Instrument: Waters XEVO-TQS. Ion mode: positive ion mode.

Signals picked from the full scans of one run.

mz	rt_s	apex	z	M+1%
617.606	313	8.3e6	-	-
812.224	313	8.2e6	-	-
837.383	313	7.7e6	-	-
811.200	313	7.6e6	-	-
758.192	313	7.0e6	-	-
761.585	313	6.1e6	-	-
758.577	313	5.6e6	-	-
235.819	315	3.6e7	-	-
214.112	315	1.4e7	-	-
836.359	315	1.3e7	-	-
836.743	315	1.3e7	-	-
236.587	315	6.7e6	-	-
617.798	315	6.2e6	-	-
325.271	315	4.7e6	-	-
836.295	317	1.2e7	-	-
837.191	317	1.2e7	-	-
238.060	317	1.1e7	-	-
760.497	317	9.9e6	-	-
836.935	317	8.9e6	-	-
292.872	317	7.0e6	-	-
760.817	317	6.5e6	-	-
758.705	317	6.4e6	-	-
761.329	317	5.9e6	-	-
194.197	317	5.3e6	-	-
761.522	317	5.1e6	-	-
322.646	317	4.2e6	-	-
640.269	319	2.7e7	-	-
786.489	319	1.0e7	-	-
760.113	319	9.6e6	-	-
760.753	319	9.5e6	-	-
760.369	319	9.4e6	-	-
760.305	319	8.9e6	-	-
760.625	319	8.8e6	-	-
761.265	319	8.8e6	-	-
760.177	319	8.5e6	-	-
760.241	319	8.3e6	-	-
786.617	319	7.2e6	-	-
837.639	319	6.8e6	-	-
325.079	319	6.8e6	-	-
786.040	319	6.5e6	-	-
761.201	319	6.4e6	-	-
761.009	319	6.2e6	-	-
759.985	319	6.1e6	-	-
684.443	321	2.8e7	-	-
760.561	321	9.1e6	-	-
810.559	321	8.7e6	-	-
810.367	321	8.5e6	-	-
810.623	321	8.5e6	-	-
810.495	321	7.9e6	-	-
811.904	321	7.9e6	-	-
810.047	321	7.8e6	-	-
812.352	321	7.4e6	-	-
760.945	321	7.0e6	-	-
812.608	321	6.9e6	-	-
810.751	321	6.8e6	-	-
761.137	321	6.7e6	-	-
810.687	321	6.7e6	-	-
812.736	321	6.5e6	-	-
786.361	321	6.4e6	-	-
786.425	321	6.2e6	-	-
786.553	321	6.1e6	-	-
812.096	321	6.1e6	-	-
786.233	321	6.0e6	-	-
810.944	321	5.8e6	-	-
237.356	321	5.7e6	-	-
323.158	321	5.5e6	-	-
322.774	321	4.9e6	-	-
295.049	323	2.0e7	-	-
294.985	323	1.9e7	-	-
294.921	323	1.8e7	-	-
294.857	323	1.7e7	-	-
295.113	323	1.7e7	-	-
294.792	323	1.7e7	-	-
295.177	323	1.6e7	-	-
295.241	323	1.6e7	-	-
294.729	323	1.5e7	-	-
294.664	323	1.5e7	-	-
295.497	323	1.5e7	-	-
295.305	323	1.5e7	-	-
836.551	323	1.4e7	-	-
295.369	323	1.4e7	-	-
836.615	323	1.2e7	-	-
295.433	323	1.1e7	-	-
836.039	323	1.0e7	-	-
294.600	323	1.0e7	-	-
836.807	323	9.4e6	-	-
837.255	323	9.3e6	-	-
295.561	323	8.7e6	-	-
810.175	323	8.6e6	-	-
810.303	323	8.3e6	-	-
812.544	323	8.2e6	-	-
810.431	323	8.1e6	-	-
835.911	323	7.1e6	-	-
837.575	323	6.8e6	-	-
235.435	325	2.2e7	-	-
237.804	325	1.2e7	-	-
836.231	325	1.2e7	-	-
768.371	325	8.9e6	-	-
835.975	325	8.4e6	-	-
769.012	325	8.3e6	-	-
